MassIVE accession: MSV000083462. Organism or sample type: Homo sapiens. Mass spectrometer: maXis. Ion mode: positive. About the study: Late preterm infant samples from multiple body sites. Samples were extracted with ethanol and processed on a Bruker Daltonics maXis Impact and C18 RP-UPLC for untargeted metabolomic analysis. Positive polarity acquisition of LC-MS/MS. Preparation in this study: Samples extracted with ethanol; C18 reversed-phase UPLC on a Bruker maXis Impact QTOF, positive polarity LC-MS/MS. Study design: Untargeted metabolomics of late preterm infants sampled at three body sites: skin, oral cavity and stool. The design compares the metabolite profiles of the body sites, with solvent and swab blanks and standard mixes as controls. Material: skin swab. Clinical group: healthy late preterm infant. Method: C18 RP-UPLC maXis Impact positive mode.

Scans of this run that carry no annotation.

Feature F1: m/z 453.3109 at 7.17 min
453.308, 100
451.805, 3
451.305, 9
450.802, 27
450.303, 29
428.791, 2
428.291, 2
409.193, 2
406.275, 2
371.225, 2
321.137, 2
318.222, 1
284.151, 2
277.103, 3
275.115, 2
271.142, 1
251.088, 2
249.119, 2
241.225, 3
233.080, 1
133.090, 9
89.063, 4

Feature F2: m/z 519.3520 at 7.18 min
519.351, 100
517.846, 2
517.391, 60
516.845, 9
516.344, 11
177.121, 2
133.090, 4
89.063, 4

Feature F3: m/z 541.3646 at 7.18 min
541.365, 100
539.860, 1
539.671, 1
539.348, 3
538.857, 6
538.356, 7
516.345, 1
507.294, 1
375.211, 1
371.222, 1
353.212, 1
289.170, 1
241.223, 1
177.117, 2
166.095, 1
147.082, 1
144.082, 2
134.096, 1
133.092, 6
124.084, 1
89.063, 3

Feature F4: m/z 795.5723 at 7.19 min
795.573, 100
793.558, 2

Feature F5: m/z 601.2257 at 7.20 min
601.225, 100
599.377, 1
598.513, 1
481.187, 1
480.186, 4
479.184, 13
479.115, 1
421.136, 1
409.141, 1
383.109, 1
382.114, 4
381.108, 20
365.151, 1
283.274, 1
261.120, 1
234.090, 2
233.087, 14
221.149, 1
177.119, 2
133.088, 3
105.036, 1
89.063, 2

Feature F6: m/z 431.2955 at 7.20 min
431.297, 31
429.334, 100
428.787, 18
428.285, 19
406.270, 3
277.108, 3
251.086, 4
233.076, 2
207.057, 2
89.062, 4

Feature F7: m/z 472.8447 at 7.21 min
471.338, 40
471.290, 25
470.370, 21
450.308, 23
381.347, 24
377.226, 19
371.249, 25
371.222, 32
359.200, 22
353.216, 28
333.200, 19
331.191, 18
318.220, 29
296.208, 20
277.108, 26
251.091, 30
239.066, 26
177.120, 49
166.099, 21
146.102, 17
144.083, 42
133.091, 94
89.062, 100
85.106, 19

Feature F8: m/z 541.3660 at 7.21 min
541.365, 100
539.667, 1
539.355, 3
538.857, 7
538.355, 7
516.341, 1
463.268, 1
371.229, 2
363.167, 1
353.206, 1
241.226, 1
241.198, 1
188.110, 1
178.127, 1
177.118, 1
166.096, 1
144.083, 2
133.091, 5
124.086, 1
121.071, 1
102.072, 1
89.063, 2

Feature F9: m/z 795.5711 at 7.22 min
795.572, 100
793.552, 1
133.091, 1

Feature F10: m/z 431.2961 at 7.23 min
431.296, 36
429.334, 100
428.789, 23
428.286, 29
406.271, 6
321.127, 2
277.105, 4
251.089, 5
233.079, 4
207.058, 3
183.084, 2
133.089, 4
89.063, 4

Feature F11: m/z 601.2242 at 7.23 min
601.226, 100
599.513, 1
599.376, 3
598.503, 2
480.186, 3
479.186, 14
428.293, 1
421.149, 1
415.264, 1
383.113, 1
382.114, 5
381.109, 26
366.133, 1
365.152, 2
362.243, 1
261.232, 1
261.124, 1
234.090, 3
233.086, 21
210.115, 1
177.118, 3
134.092, 1
133.090, 7
127.155, 1
102.071, 1
90.066, 1
89.063, 3
85.104, 1

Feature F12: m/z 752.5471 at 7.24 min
752.548, 100
749.529, 3

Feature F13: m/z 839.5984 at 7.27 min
839.598, 100
837.585, 1
836.647, 1

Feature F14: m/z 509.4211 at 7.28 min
507.343, 100
465.396, 5
419.244, 5
375.211, 7
362.245, 6
353.214, 4
340.229, 5
333.200, 10
327.206, 11
289.180, 4
283.187, 8
274.192, 8
239.153, 5
221.151, 4
178.123, 4
177.119, 27
134.094, 6
133.090, 63
127.152, 5
117.095, 4
89.062, 53
89.029, 5
87.049, 6
85.104, 11

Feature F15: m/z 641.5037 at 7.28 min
641.501, 5
639.435, 14
638.445, 6
607.376, 3
459.297, 8
415.271, 3
406.271, 3
384.256, 4
340.229, 4
315.300, 4
271.272, 3
227.244, 3
221.146, 6
183.216, 4
177.118, 49
175.100, 3
134.094, 8
133.090, 100
131.077, 3
127.152, 6
117.094, 6
113.132, 5
111.120, 5
90.066, 5
89.062, 53
87.048, 6
85.102, 10
71.084, 3

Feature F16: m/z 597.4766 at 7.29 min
595.400, 30
594.420, 6
553.447, 5
479.185, 6
415.272, 8
381.110, 16
371.236, 5
315.301, 5
283.184, 5
265.171, 6
233.084, 7
227.246, 5
221.145, 8
177.118, 46
163.082, 8
149.064, 12
134.094, 12
133.090, 100
131.073, 5
127.151, 7
117.093, 7
113.135, 10
111.122, 7
107.073, 6
89.062, 63
85.102, 12
73.066, 5
71.088, 7

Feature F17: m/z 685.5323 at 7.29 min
685.537, 7
683.459, 16
682.932, 4
682.468, 8
682.435, 7
636.428, 6
619.469, 5
503.329, 4
459.291, 5
406.270, 6
356.294, 4
355.294, 11
271.283, 6
265.175, 9
227.243, 4
221.145, 7
183.219, 11
178.121, 4
177.118, 50
134.093, 9
133.089, 100
131.073, 8
127.152, 11
113.135, 8
111.119, 6
89.061, 48
87.047, 7
85.104, 12

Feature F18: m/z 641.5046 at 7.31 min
641.496, 6
639.423, 10
638.440, 5
592.391, 3
472.323, 5
459.295, 5
431.286, 3
415.266, 4
371.236, 4
340.233, 4
315.303, 8
221.147, 9
183.216, 7
177.119, 40
175.103, 4
161.122, 4
134.095, 9
133.090, 100
131.075, 4
127.153, 5
117.094, 6
113.136, 6
111.119, 5
99.119, 4
97.104, 3
89.062, 49
85.103, 7
71.088, 5

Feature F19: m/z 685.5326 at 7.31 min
683.456, 8
682.439, 8
619.454, 4
503.323, 5
384.259, 4
371.219, 4
362.242, 4
355.292, 11
315.303, 10
283.180, 4
271.273, 4
265.181, 4
221.146, 13
184.217, 5
183.215, 6
177.118, 53
175.103, 10
134.094, 8
133.090, 100
131.074, 4
127.152, 7
117.094, 6
113.136, 6
111.121, 3
99.121, 4
89.061, 43
87.046, 5
85.103, 4

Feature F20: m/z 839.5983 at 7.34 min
839.599, 100
837.574, 1
133.090, 1

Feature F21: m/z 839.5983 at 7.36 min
839.598, 100
133.090, 1

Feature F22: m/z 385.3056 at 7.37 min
385.304, 100
366.163, 1
365.169, 2
363.240, 2
362.748, 3
362.248, 6
321.131, 3
303.115, 1
293.153, 3
277.105, 9
271.143, 2
252.177, 2
251.090, 9
249.125, 3
233.077, 6
230.162, 1
227.117, 2
225.076, 2
207.061, 7
189.049, 1
163.032, 2
145.020, 1
133.088, 1
89.062, 2

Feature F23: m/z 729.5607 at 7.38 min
729.554, 5
663.481, 5
547.350, 4
384.253, 5
315.298, 5
271.273, 9
265.173, 4
227.247, 7
221.145, 11
183.216, 16
178.120, 6
177.118, 55
175.107, 4
141.168, 6
134.093, 8
133.090, 100
131.074, 8
127.153, 8
125.137, 5
117.094, 8
113.136, 8
111.121, 4
99.120, 8
90.066, 4
89.062, 62
87.047, 6
85.103, 10
71.088, 5

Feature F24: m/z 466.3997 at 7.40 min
431.260, 6
377.227, 9
375.210, 5
333.201, 5
318.218, 14
315.297, 5
289.172, 7
283.185, 16
239.156, 10
221.144, 6
195.129, 6
183.219, 6
177.117, 39
151.102, 5
141.168, 5
134.094, 13
133.090, 100
127.152, 7
121.108, 5
117.095, 6
111.119, 8
97.104, 5
89.062, 90
85.103, 29
71.086, 7

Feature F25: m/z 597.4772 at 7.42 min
597.474, 3
595.399, 3
415.268, 8
384.261, 3
371.244, 3
362.745, 3
362.243, 5
318.218, 4
283.185, 3
271.273, 5
239.158, 4
227.243, 5
221.146, 7
183.216, 7
178.121, 3
177.118, 43
134.093, 6
133.090, 100
131.072, 3
127.152, 8
117.094, 4
113.134, 4
111.121, 4
99.119, 4
89.062, 51
87.047, 4
85.104, 12
71.087, 3

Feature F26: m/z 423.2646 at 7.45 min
237.060, 5
199.007, 17
181.999, 4
180.996, 100
162.984, 33
153.000, 43
134.989, 10

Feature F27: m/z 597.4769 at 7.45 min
594.411, 5
553.449, 4
415.270, 8
384.759, 10
384.257, 18
371.244, 6
362.244, 4
340.229, 4
318.218, 4
315.299, 4
283.187, 4
281.254, 6
271.273, 5
221.148, 10
183.217, 16
178.122, 7
177.118, 54
141.169, 5
134.094, 7
133.090, 100
127.152, 7
117.094, 10
107.074, 6
97.105, 5
89.062, 66
87.047, 4
85.104, 12
71.087, 6

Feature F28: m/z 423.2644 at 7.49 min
237.060, 5
199.006, 15
182.000, 4
180.995, 100
162.985, 36
153.000, 51
134.988, 11
133.089, 3
89.062, 4

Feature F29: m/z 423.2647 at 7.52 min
237.060, 4
199.007, 14
181.999, 5
180.995, 100
162.984, 39
152.999, 49
134.988, 13
133.090, 5
89.061, 6

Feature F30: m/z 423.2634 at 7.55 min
237.058, 5
199.007, 16
182.000, 4
180.995, 100
162.984, 33
152.999, 48
134.987, 9
133.090, 3
89.062, 4

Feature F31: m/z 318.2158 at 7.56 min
318.216, 100
296.202, 15
278.116, 7
277.106, 21
275.197, 6
274.187, 5
251.086, 27
233.078, 24
227.109, 9
225.072, 7
207.061, 32
205.098, 11
189.046, 5
183.084, 10
181.043, 8
163.033, 13
161.069, 5
150.066, 20
149.065, 22
148.061, 6
145.021, 11
139.057, 4
106.037, 8
105.035, 11

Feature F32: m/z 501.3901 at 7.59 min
501.390, 100
499.381, 3
499.320, 1
485.349, 1
459.307, 1
444.362, 1
443.351, 3
433.204, 1
415.200, 1
309.179, 1
274.189, 1
235.100, 1

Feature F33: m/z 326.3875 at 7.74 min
326.388, 100
187.231, 2
186.227, 18
184.211, 2
135.121, 1

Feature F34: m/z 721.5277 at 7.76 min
721.527, 100
719.496, 1
719.449, 1
718.505, 1
718.447, 1
511.227, 1
337.121, 1

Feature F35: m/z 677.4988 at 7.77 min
677.499, 100
675.471, 1
631.402, 1
366.154, 4
365.145, 21
338.115, 2
337.114, 11

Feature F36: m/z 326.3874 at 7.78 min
326.388, 100
187.230, 1
186.228, 21
184.209, 2

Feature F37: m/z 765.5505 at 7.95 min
765.553, 100
763.480, 1
763.447, 1
452.272, 1
451.279, 3
450.320, 7
449.314, 24
337.114, 3
133.089, 1

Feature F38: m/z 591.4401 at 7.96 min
589.443, 28
429.386, 3
413.378, 5
412.377, 30
411.373, 100

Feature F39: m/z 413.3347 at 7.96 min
413.334, 100
411.370, 11
109.104, 2
107.087, 2
95.088, 2

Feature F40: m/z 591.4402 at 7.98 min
591.442, 3
589.443, 29
429.383, 5
413.380, 5
412.377, 34
411.373, 100

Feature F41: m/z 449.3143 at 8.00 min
449.313, 100
447.298, 11
239.158, 5
95.087, 4

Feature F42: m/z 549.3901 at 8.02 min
549.389, 100
547.420, 10
547.294, 2
546.418, 37
546.370, 6
338.115, 2
337.111, 9
233.085, 2

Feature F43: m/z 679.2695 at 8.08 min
677.497, 65
514.419, 4
367.164, 2
366.149, 21
365.145, 100
338.117, 7
337.113, 46

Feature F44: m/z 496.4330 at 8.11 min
494.349, 73
494.295, 19
493.340, 100
441.226, 26
439.202, 26
365.203, 20
177.117, 16
135.113, 19
133.091, 23
107.086, 26

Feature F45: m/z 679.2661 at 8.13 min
677.498, 24
514.431, 2
367.155, 3
366.149, 19
365.146, 100
338.117, 11
337.113, 47
243.107, 2

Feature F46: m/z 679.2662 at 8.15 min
677.495, 12
367.152, 3
366.149, 27
365.145, 100
338.118, 11
337.112, 47

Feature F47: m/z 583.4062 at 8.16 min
583.406, 100
581.417, 3
580.396, 5
567.454, 2
483.384, 4
267.163, 7
267.124, 3
184.112, 2
177.118, 2
133.087, 3
89.060, 4

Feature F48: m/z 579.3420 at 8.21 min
449.202, 8
393.142, 5
375.132, 4
347.131, 3
320.071, 3
319.067, 13
293.121, 5
291.070, 4
281.012, 3
264.004, 10
263.001, 100
244.990, 21
237.058, 8
235.005, 33
219.010, 10
216.994, 7
199.005, 8
191.014, 3
182.001, 2
180.994, 43
162.983, 7
152.999, 6
145.007, 2

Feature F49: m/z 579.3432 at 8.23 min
449.205, 7
393.141, 5
375.130, 7
347.136, 2
337.076, 3
319.065, 13
293.122, 3
291.070, 4
281.012, 4
275.074, 3
265.007, 2
264.005, 12
263.002, 100
244.990, 20
237.058, 9
236.008, 3
235.006, 37
219.009, 9
216.995, 9
199.005, 9
191.015, 3
188.998, 2
180.994, 50
162.983, 7
152.999, 7
145.008, 2
134.986, 2

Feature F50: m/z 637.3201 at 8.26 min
637.320, 37
583.261, 6
582.259, 32
581.256, 100
526.196, 8
525.192, 28
469.128, 6
394.099, 5
393.095, 32
338.035, 3
337.032, 25
239.053, 5
147.120, 6

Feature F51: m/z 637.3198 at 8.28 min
637.320, 36
583.261, 6
582.260, 33
581.255, 100
527.198, 3
526.196, 10
525.192, 34
469.131, 5
394.098, 6
393.095, 43
338.036, 4
337.112, 2
337.032, 28
325.206, 2
295.118, 3
239.053, 4
147.120, 8
